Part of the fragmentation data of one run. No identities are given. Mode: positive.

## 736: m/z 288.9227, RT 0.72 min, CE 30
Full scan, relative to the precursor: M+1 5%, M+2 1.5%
90.9769 : 1.00
220.9353 : 0.07

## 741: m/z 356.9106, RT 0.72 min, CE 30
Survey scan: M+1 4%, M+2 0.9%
90.9769 : 1.00
220.9353 : 0.68

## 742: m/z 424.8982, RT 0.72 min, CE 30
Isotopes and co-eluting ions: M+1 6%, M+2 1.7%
90.9769 : 1.00
220.9354 : 1.00
288.9229 : 0.10

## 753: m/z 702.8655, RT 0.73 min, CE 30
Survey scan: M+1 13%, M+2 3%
90.9769 : 0.14
158.9646 : 0.28
226.9523 : 1.00

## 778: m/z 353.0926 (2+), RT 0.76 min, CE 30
85.0287 : 0.16
127.0394 : 0.11
182.0343 : 0.35
191.0396 : 1.00
191.5412 : 0.15
200.0448 : 0.28
263.0612 : 0.15
272.0663 : 0.50
272.5687 : 0.13
291.0400 : 0.18

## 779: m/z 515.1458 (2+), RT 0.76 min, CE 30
127.0393 : 0.13
191.0395 : 0.17
263.0612 : 0.37
272.0663 : 1.00
272.5679 : 0.20
291.0406 : 0.12
351.0636 : 0.09
353.0934 : 0.39
353.5949 : 0.13
381.0709 : 0.15

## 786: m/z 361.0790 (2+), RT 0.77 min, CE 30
85.0287 : 0.73
97.0287 : 0.23
127.0394 : 0.47
145.0501 : 0.26
234.9909 : 0.15
277.0015 : 1.00
279.0022 : 0.21
289.0018 : 0.16
301.0015 : 0.10
307.0119 : 0.15

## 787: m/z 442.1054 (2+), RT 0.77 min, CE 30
97.0287 : 0.25
127.0394 : 0.71
145.0502 : 0.38
277.0016 : 1.00
279.0018 : 0.21
289.0013 : 0.22
301.0018 : 0.20
307.0125 : 0.41
379.0333 : 0.35
397.0419 : 0.14

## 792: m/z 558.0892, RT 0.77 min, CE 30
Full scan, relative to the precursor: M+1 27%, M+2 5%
215.9713 : 0.13
227.9730 : 0.16
233.9832 : 0.20
234.9903 : 0.11
239.9735 : 0.10
275.9936 : 1.00
277.0012 : 0.83
287.9915 : 0.10
289.0006 : 0.14
306.0047 : 0.40

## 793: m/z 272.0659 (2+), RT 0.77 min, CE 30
85.0286 : 0.43
97.0286 : 0.31
127.0392 : 0.30
170.9971 : 0.41
182.0342 : 0.89
191.0395 : 1.00
200.0449 : 0.36
201.0077 : 0.25
219.0177 : 0.29
261.0291 : 0.30

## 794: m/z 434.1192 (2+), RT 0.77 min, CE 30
127.0394 : 0.12
182.0341 : 0.22
191.0394 : 0.48
200.0447 : 0.09
263.0609 : 0.40
263.5626 : 0.09
272.0662 : 1.00
272.5677 : 0.23
291.0392 : 0.17
353.0944 : 0.09

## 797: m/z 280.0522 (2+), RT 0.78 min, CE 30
69.0337 : 0.33
85.0286 : 1.00
97.0286 : 0.36
127.0393 : 0.54
149.0237 : 0.33
174.9693 : 0.41
191.0395 : 0.47
198.9701 : 0.28
234.9907 : 0.52
277.0013 : 0.78

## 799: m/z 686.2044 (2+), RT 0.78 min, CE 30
145.0500 : 0.10
182.0341 : 0.06
191.0396 : 0.10
263.0608 : 0.27
263.5633 : 0.05
272.0662 : 1.00
272.5681 : 0.21
291.0399 : 0.05
353.0933 : 0.46
353.5944 : 0.10

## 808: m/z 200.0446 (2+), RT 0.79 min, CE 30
73.0286 : 0.74
85.0286 : 0.70
146.0234 : 0.50
152.0234 : 0.52
155.0288 : 0.60
158.9970 : 1.00
161.0286 : 0.70
170.0340 : 0.49
191.0395 : 0.53
219.0184 : 0.47

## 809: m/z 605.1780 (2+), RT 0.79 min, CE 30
127.0392 : 0.06
182.0338 : 0.08
191.0395 : 0.19
263.0608 : 0.32
272.0662 : 1.00
272.5681 : 0.18
291.0396 : 0.05
351.0603 : 0.03
353.0930 : 0.22
353.5948 : 0.06

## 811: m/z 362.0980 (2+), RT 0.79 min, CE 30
85.0286 : 0.90
97.0287 : 0.33
127.0393 : 0.62
145.0495 : 0.25
182.0338 : 0.72
191.0394 : 1.00
200.0448 : 0.31
272.0661 : 0.31
277.0014 : 0.82
279.0035 : 0.34

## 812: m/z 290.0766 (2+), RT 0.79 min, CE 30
73.0286 : 0.19
85.0286 : 0.24
146.0233 : 0.20
155.0287 : 0.28
161.0286 : 0.27
170.0340 : 0.21
182.0341 : 0.33
191.0393 : 1.00
200.0446 : 0.62
219.0179 : 0.15

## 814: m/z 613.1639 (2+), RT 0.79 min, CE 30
145.0500 : 0.50
190.0200 : 0.11
271.0478 : 0.12
272.0667 : 0.28
277.0016 : 1.00
279.0028 : 0.17
289.0006 : 0.18
307.0123 : 0.62
379.0341 : 0.42
397.0449 : 0.33

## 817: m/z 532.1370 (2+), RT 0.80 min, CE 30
127.0394 : 0.69
145.0499 : 0.42
199.0267 : 0.10
277.0016 : 1.00
278.0041 : 0.12
279.0020 : 0.27
289.0015 : 0.18
307.0126 : 0.48
379.0334 : 0.22
397.0437 : 0.19

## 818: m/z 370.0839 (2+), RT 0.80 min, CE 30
85.0286 : 0.80
97.0287 : 0.23
127.0394 : 0.48
145.0501 : 0.23
191.0396 : 0.23
200.0448 : 0.19
234.9906 : 0.20
277.0015 : 1.00
289.0012 : 0.15
307.0134 : 0.16

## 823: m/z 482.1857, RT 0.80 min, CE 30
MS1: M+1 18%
140.0687 : 1.00
141.0723 : 0.04

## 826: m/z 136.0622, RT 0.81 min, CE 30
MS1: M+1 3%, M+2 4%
136.0259 : 0.01
136.0344 : 0.01
136.0621 : 1.00
136.0838 : 0.01
136.0894 : 0.01

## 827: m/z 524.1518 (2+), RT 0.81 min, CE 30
127.0395 : 0.21
145.0502 : 0.16
182.0343 : 0.14
191.0395 : 0.33
200.0453 : 0.05
263.0612 : 0.32
272.0663 : 1.00
272.5685 : 0.19
273.0697 : 0.06
353.0949 : 0.08

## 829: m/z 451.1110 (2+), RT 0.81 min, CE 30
97.0288 : 0.18
127.0393 : 0.60
145.0502 : 0.30
270.9677 : 0.10
277.0016 : 1.00
279.0023 : 0.21
289.0031 : 0.16
307.0113 : 0.24
337.0239 : 0.16
397.0439 : 0.10

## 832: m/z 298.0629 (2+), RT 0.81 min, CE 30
73.0287 : 0.32
85.0288 : 1.00
127.0393 : 0.75
145.0502 : 0.25
174.9695 : 0.38
186.9695 : 0.45
198.9705 : 0.24
216.9798 : 0.33
234.9909 : 0.61
277.0019 : 0.26

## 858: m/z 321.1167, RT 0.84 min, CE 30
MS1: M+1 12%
67.8842 : 0.03
70.0034 : 0.02
149.0895 : 0.03
321.1167 : 1.00

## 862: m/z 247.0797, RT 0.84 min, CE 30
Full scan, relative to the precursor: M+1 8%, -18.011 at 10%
70.9248 : 0.09
124.0875 : 0.27
156.1051 : 0.09
188.0919 : 0.13
247.0801 : 1.00

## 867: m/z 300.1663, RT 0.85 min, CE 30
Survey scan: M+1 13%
64.9453 : 0.97
278.4105 : 1.00

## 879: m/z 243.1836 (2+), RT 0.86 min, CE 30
62.0603 : 0.21
81.0702 : 0.09
102.0917 : 1.00
123.1173 : 0.35
193.1390 : 0.14
202.1084 : 0.09
243.1839 : 0.12
302.1972 : 0.48
345.2384 : 0.07
424.3054 : 0.07

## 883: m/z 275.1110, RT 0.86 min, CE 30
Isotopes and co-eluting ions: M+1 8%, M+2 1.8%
85.0285 : 0.02
96.9783 : 0.02
157.9666 : 0.06
159.0281 : 0.08
169.9662 : 0.02
173.9617 : 0.04
178.2262 : 0.02
181.9668 : 0.05
185.9613 : 0.03
275.1111 : 1.00

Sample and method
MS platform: Thermo Orbitrap Exploris 120
Treatment: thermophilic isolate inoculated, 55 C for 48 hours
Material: sterilized milk culture
Strain: isolate BR2
Group: thermophile
Method: positive ion mode
This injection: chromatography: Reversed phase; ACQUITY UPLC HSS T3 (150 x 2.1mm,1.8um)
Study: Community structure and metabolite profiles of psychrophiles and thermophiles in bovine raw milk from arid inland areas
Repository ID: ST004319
